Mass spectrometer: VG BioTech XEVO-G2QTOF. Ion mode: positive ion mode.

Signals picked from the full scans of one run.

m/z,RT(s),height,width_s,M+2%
469.260,370,1.1e3,1,-
443.310,370,6.6e2,1,-
1074.516,370,5.0e2,1,-
1173.500,370,6.2e2,2,-
172.106,371,9.1e2,3,-
451.256,371,5.3e2,1,-
407.302,371,4.6e2,2,-
397.132,371,9.8e2,3,-
443.319,371,9.2e2,1,-
425.308,371,1.0e3,2,-
505.225,371,6.4e2,3,-
1073.497,371,5.2e2,1,-
467.246,371,4.8e2,1,-
381.140,371,6.2e2,1,-
112.018,371,4.9e2,3,-
172.109,372,5.3e2,1,-
485.268,372,5.9e2,1,-
469.253,372,5.5e2,1,-
568.236,372,8.2e2,2,-
453.259,372,6.6e2,1,-
1055.521,372,5.7e2,1,-
570.258,372,5.2e2,1,-
1057.534,372,1.3e3,1,-
1039.493,372,9.0e2,1,-
535.238,372,7.5e2,3,-
1055.489,372,7.3e2,2,-
1156.491,373,6.6e2,2,-
586.264,373,6.1e2,0,-
453.267,373,1.3e3,1,-
1058.503,373,8.5e2,1,-
515.208,373,6.1e2,0,-
1023.508,373,5.5e2,1,-
417.248,373,5.0e2,1,-
267.179,373,8.7e2,1,-
1155.492,373,8.7e2,1,-
1119.444,373,4.6e2,0,-
239.180,373,4.6e2,1,-
614.296,373,6.4e2,1,-
1071.498,373,5.4e2,1,-
158.958,373,5.1e2,1,-
1021.508,373,8.0e2,1,-
586.281,373,6.9e2,4,-
367.160,373,4.9e2,1,-
485.255,373,9.8e2,4,-
417.241,373,9.5e2,3,-
1059.543,373,7.1e2,1,-
607.203,374,7.4e2,5,-
107.086,374,5.0e2,4,-
454.267,374,4.7e2,3,-
1003.481,374,5.9e2,3,52
569.232,374,5.6e2,1,-
535.246,374,5.3e2,1,-
553.236,374,1.4e3,4,-
436.256,374,1.0e3,3,-
534.224,374,7.3e2,4,-
1119.464,374,6.2e2,3,46
1003.499,374,5.8e2,2,-
1140.474,374,7.8e2,4,-
1056.496,374,4.9e2,1,-
267.176,374,1.2e3,3,-
437.268,374,7.3e2,4,-
425.264,374,6.3e2,1,-
365.142,374,1.0e3,4,-
1041.523,374,8.5e2,3,-
1021.487,374,7.7e2,3,-
515.217,374,9.2e2,2,-
1119.484,374,5.1e2,3,-
425.160,374,4.9e2,2,-
615.319,374,7.5e2,3,-
1040.539,374,6.3e2,2,-
1060.525,374,5.8e2,3,-
586.267,376,6.9e2,4,-
586.258,376,5.9e2,3,-
515.211,376,4.7e2,2,-
451.246,377,5.5e2,1,-
363.129,377,6.5e2,3,-
447.219,377,8.4e2,2,-
567.227,377,8.2e2,3,-
1057.494,377,6.1e2,1,-
267.170,377,5.0e2,2,-
552.231,377,6.6e2,1,-
447.207,378,5.3e2,1,-
549.216,378,1.2e3,3,-
707.367,378,7.7e2,2,-
505.182,378,6.9e2,1,-
600.293,378,4.6e2,3,-
707.354,379,5.3e2,1,-
363.124,379,5.5e2,1,-
471.264,379,7.0e2,2,-
267.173,380,5.3e2,1,-
267.178,380,6.1e2,1,-
409.309,380,4.8e2,3,-
527.239,381,4.8e2,2,-
506.311,381,7.8e2,1,-
977.557,381,6.6e2,1,-
469.253,381,6.2e2,1,-
613.308,382,5.9e2,1,-
285.190,382,1.2e3,1,-
425.299,382,4.8e2,2,-
433.232,382,5.7e2,1,-
285.180,383,1.4e3,1,-
453.255,383,8.6e2,1,-
532.318,383,5.7e2,1,-
283.171,383,1.3e3,3,-
452.254,384,1.3e3,3,-
532.323,384,7.8e2,1,-
516.220,384,4.6e2,1,-
452.266,384,4.6e2,1,-
532.335,384,7.3e2,2,-
505.297,384,7.1e2,2,-
158.002,384,6.5e2,5,-
415.230,385,5.6e2,3,-
453.253,385,4.8e2,0,-
525.226,385,7.6e2,4,-
267.175,385,8.0e2,2,-
532.328,385,6.1e2,2,-
533.220,386,5.3e2,3,-
433.233,386,9.0e2,1,-
516.214,386,7.7e2,1,-
471.271,387,6.0e2,1,-
435.249,387,6.8e2,1,-
471.277,387,4.9e2,2,-
158.962,388,9.5e2,13,-
267.178,388,4.5e2,1,-
169.086,388,8.7e2,3,-
709.381,389,5.0e2,1,-
439.285,389,1.2e3,3,-
153.128,389,4.6e2,2,-
691.372,390,5.5e2,2,-
553.239,391,5.7e2,1,-
125.096,391,5.7e2,3,-
437.266,391,8.1e2,3,-
284.611,391,4.8e2,1,-
425.298,391,4.9e2,1,-
535.237,391,9.5e2,2,-
143.070,391,6.9e2,1,-
172.106,391,4.7e2,2,-
553.249,391,6.4e2,2,-
417.242,391,9.7e2,2,-
469.259,391,4.8e2,1,-
311.201,391,1.3e3,3,-
425.312,391,7.1e2,2,-
527.241,391,6.6e2,3,-
534.351,391,4.8e2,2,-
455.279,391,1.0e3,3,-
425.305,391,9.3e2,4,-
941.563,392,5.1e2,1,-
941.538,392,1.3e3,2,-
417.235,392,8.1e2,1,-
923.538,392,6.2e2,2,-
294.195,392,6.1e2,1,-
534.342,392,5.4e2,1,-
268.176,392,5.9e2,1,-
469.252,392,5.1e2,1,-
941.547,392,6.5e2,2,-
553.241,392,5.0e2,1,-
1041.532,392,4.7e2,2,-
417.249,392,4.7e2,2,-
472.279,392,9.3e2,3,-
924.540,392,4.8e2,1,-
535.236,393,5.0e2,1,-
265.155,393,7.1e2,1,-
265.160,393,9.8e2,3,-
516.337,393,6.6e2,3,-
959.564,393,5.4e2,1,-
516.328,394,6.2e2,1,-
509.231,394,9.9e2,2,-
433.243,395,4.7e2,1,-
435.256,395,7.9e2,1,-
284.176,395,4.6e2,0,-
454.269,396,8.1e2,1,-
433.238,396,5.1e2,3,-
471.284,396,5.6e2,1,-
158.002,396,5.6e2,6,-
439.281,397,7.7e2,2,-
365.143,398,5.2e2,2,-
158.961,399,8.7e2,4,-
471.271,399,8.3e2,2,-
158.004,399,5.1e2,1,-
433.233,399,5.3e2,1,-
435.248,399,1.2e3,2,-
507.214,399,5.0e2,3,-
486.287,399,7.7e2,3,-
469.258,399,1.2e3,4,-
267.173,399,8.7e2,4,-
435.256,399,1.1e3,4,-
488.302,399,9.3e2,3,-
452.252,399,6.6e2,2,-
514.318,399,5.0e2,3,-
534.219,399,4.5e2,3,-
452.257,400,4.8e2,2,-
533.221,400,1.4e3,3,-
451.244,400,1.2e3,2,-
435.251,400,8.2e2,2,-
488.309,400,6.4e2,1,-
285.184,400,5.8e2,3,-
265.160,400,4.9e2,2,-
471.272,401,7.1e2,2,-
552.228,401,4.6e2,1,-
750.367,402,1.1e3,1,-
